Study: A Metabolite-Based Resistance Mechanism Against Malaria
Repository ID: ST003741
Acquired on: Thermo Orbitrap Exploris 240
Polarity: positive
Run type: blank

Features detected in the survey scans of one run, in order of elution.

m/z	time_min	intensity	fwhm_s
398.2896	0.80	5.4e4	6
340.2113	0.80	5.3e4	6
291.1950	0.80	5.1e4	5
335.2206	0.80	5.0e4	4
311.1845	0.80	5.0e4	6
414.2841	0.80	4.9e4	6
312.2527	0.80	4.7e4	9
386.2530	0.80	4.5e4	5
325.2002	0.80	4.4e4	6
344.2787	0.80	4.3e4	5
291.1588	0.80	3.9e4	4
267.1587	0.81	8.6e4	6
202.1433	0.81	8.3e4	7
255.1588	0.81	7.9e4	11
235.1688	0.81	7.7e4	6
249.1481	0.81	7.5e4	5
314.1956	0.81	7.2e4	5
193.1219	0.81	6.9e4	6
358.2217	0.81	6.7e4	6
257.1742	0.81	6.7e4	4
263.1637	0.81	6.3e4	5
326.2321	0.81	6.0e4	6
352.2688	0.81	5.7e4	6
193.1582	0.81	5.6e4	4
412.3262	0.81	5.5e4	6
265.1433	0.81	5.1e4	6
265.2006	0.81	5.0e4	5
247.1325	0.81	4.6e4	4
298.2006	0.81	4.6e4	5
336.2373	0.81	3.9e4	4
348.2375	0.81	3.3e4	6
256.1902	0.81	3.1e4	4
370.2587	0.83	8.5e4	7
323.2058	0.83	7.4e4	4
235.1324	0.83	7.2e4	5
243.1587	0.83	7.1e4	5
239.1273	0.83	7.1e4	7
221.1531	0.83	7.0e4	4
213.1114	0.83	6.8e4	4
165.0907	0.83	6.4e4	4
360.2009	0.83	6.1e4	5
183.1012	0.83	6.1e4	6
261.1480	0.83	6.0e4	5
205.1218	0.83	5.9e4	5
274.1645	0.83	5.8e4	10
360.2373	0.83	5.4e4	9
426.2691	0.83	5.3e4	5
290.1957	0.83	4.6e4	9
374.2527	0.83	4.5e4	7
297.1692	0.83	4.2e4	4
332.2426	0.83	4.2e4	8
372.2373	0.83	4.2e4	6
306.3061	0.83	4.1e4	4
283.1535	0.83	3.7e4	6
368.2271	0.83	3.5e4	6
180.1016	0.84	7.9e4	9
229.1432	0.84	5.6e4	5
286.1644	0.84	5.1e4	7
224.1642	0.84	4.7e4	4
317.1738	0.86	8.6e4	5
195.1012	0.86	8.0e4	5
169.1220	0.86	7.0e4	4
109.1009	0.86	5.8e4	7
330.1907	0.86	4.8e4	5
153.0907	0.86	4.4e4	5
416.2486	0.86	4.4e4	4
533.3397	0.87	8.4e4	6
416.2667	0.87	7.5e4	4
266.1594	0.87	7.0e4	4
280.1750	0.87	7.0e4	8
270.2787	0.87	6.1e4	4
400.2536	0.87	5.7e4	4
310.1854	0.87	5.5e4	6
364.2323	0.87	4.2e4	6
246.1696	0.87	3.5e4	4
577.3657	0.89	8.3e4	7
460.2926	0.89	8.1e4	4
318.1905	0.89	7.0e4	10
599.3786	0.89	6.9e4	4
430.2639	0.90	8.0e4	5
182.1172	0.90	5.0e4	7
158.1172	0.90	3.9e4	6
610.3697	0.92	8.5e4	3
183.1488	0.92	7.6e4	6
196.1327	0.92	6.7e4	7
318.2268	0.92	6.5e4	8
187.0941	0.92	5.4e4	6
245.1357	0.92	5.2e4	5
181.9879	0.93	8.3e4	5
221.1176	0.93	8.3e4	11
225.1264	0.93	7.0e4	9
141.9831	0.93	6.5e4	7
111.5189	0.93	6.2e4	9
144.1380	0.93	5.0e4	6
128.0704	0.93	4.3e4	10
118.1224	0.95	6.7e4	7
166.0860	0.95	4.3e4	19
192.1591	0.95	3.4e4	12
361.8720	0.95	3.3e4	5
98.0710	0.96	7.6e4	10
210.1121	0.96	5.8e4	10
204.1127	0.96	2.4e4	7
212.9439	0.96	2.3e4	7
113.0707	0.96	2.0e4	20
104.1067	0.98	6.2e4	10
221.1694	0.98	4.8e4	7
124.0390	0.98	4.8e4	17
117.1020	0.98	4.2e4	11
125.0707	0.98	3.4e4	11
142.0972	0.98	3.1e4	12
152.0703	0.98	3.0e4	9
216.0885	0.98	1.5e4	8
129.1020	0.99	5.5e4	12
485.3576	0.99	3.6e4	8
99.0551	0.99	3.3e4	10
110.0598	0.99	2.9e4	16
146.1173	0.99	2.7e4	7
384.7714	0.99	2.3e4	12
238.0036	0.99	1.7e4	8
142.1224	0.99	1.2e4	17
114.0547	1.01	2.9e4	15
97.0394	1.01	2.0e4	25
120.1016	1.01	1.4e4	16
218.9778	1.01	1.1e4	7
75.0551	1.03	2.9e4	13
172.9767	1.03	2.6e4	5
123.1028	1.03	2.2e4	15
127.0724	1.03	1.7e4	9
159.1489	1.03	1.5e4	24
116.1431	1.03	1.4e4	9
722.5074	1.03	1.3e4	21
215.9829	1.03	1.3e4	11
84.0442	1.04	3.7e4	27
157.1332	1.04	2.0e4	26
87.0914	1.06	3.0e4	22
101.1152	1.06	1.6e4	10
84.0635	1.06	1.4e4	8
139.0863	1.06	1.3e4	5
109.0758	1.06	1.0e4	9
388.3163	1.07	4.8e4	30
239.1643	1.07	3.5e4	17
88.1118	1.07	2.8e4	20
99.0914	1.07	2.5e4	36
201.9753	1.07	1.8e4	14
146.0598	1.07	1.5e4	8
116.0162	1.09	5.4e4	18
721.5052	1.09	2.8e4	17
98.0598	1.09	1.3e4	11
607.9473	1.09	1.1e4	5
117.1384	1.09	1.1e4	16
707.4898	1.10	2.0e4	18
371.3149	1.10	1.6e4	17
163.1326	1.10	1.2e4	12
80.9476	1.12	1.4e4	16
89.0788	1.12	9.7e3	12
256.2267	1.15	1.2e4	9
329.0046	1.15	1.1e4	13
332.3154	1.16	2.0e4	23
162.9067	1.16	1.9e4	14
217.1906	1.18	2.5e4	21
107.9666	1.19	1.7e4	15
214.1798	1.19	1.5e4	14
115.1227	1.21	5.9e4	17
273.2532	1.21	3.9e4	13
416.3727	1.21	3.2e4	14
288.2164	1.21	1.2e4	19
184.1805	1.22	1.8e4	33
95.0601	1.22	1.5e4	22
434.3103	1.22	1.4e4	12
482.3678	1.22	1.3e4	18
263.0811	1.22	1.2e4	13
431.3835	1.24	2.2e4	17
206.9135	1.24	1.5e4	12
327.0075	1.24	1.2e4	18
61.0413	1.24	1.1e4	8
143.1540	1.24	1.0e4	11
230.1747	1.25	1.4e4	16
496.3835	1.25	1.4e4	14
399.3938	1.25	1.3e4	12
372.3465	1.25	1.3e4	10
153.0907	1.25	1.2e4	13
182.1648	1.25	1.1e4	13
101.0595	1.25	1.1e4	14
460.2901	1.25	1.0e4	9
267.1716	1.27	3.1e4	283
322.1853	1.27	2.2e4	23
432.2945	1.27	1.8e4	15
173.1168	1.27	1.5e4	31
394.3157	1.27	1.4e4	27
312.2528	1.27	1.1e4	5
397.3781	1.29	2.6e4	25
222.8875	1.29	1.6e4	13
286.2371	1.29	1.5e4	10
351.3291	1.29	1.3e4	20
257.3028	1.29	1.1e4	5
833.2389	1.29	1.0e4	8
368.2636	1.30	4.8e4	21
348.2375	1.30	3.3e4	29
332.3410	1.30	2.4e4	21
350.2530	1.30	1.3e4	6
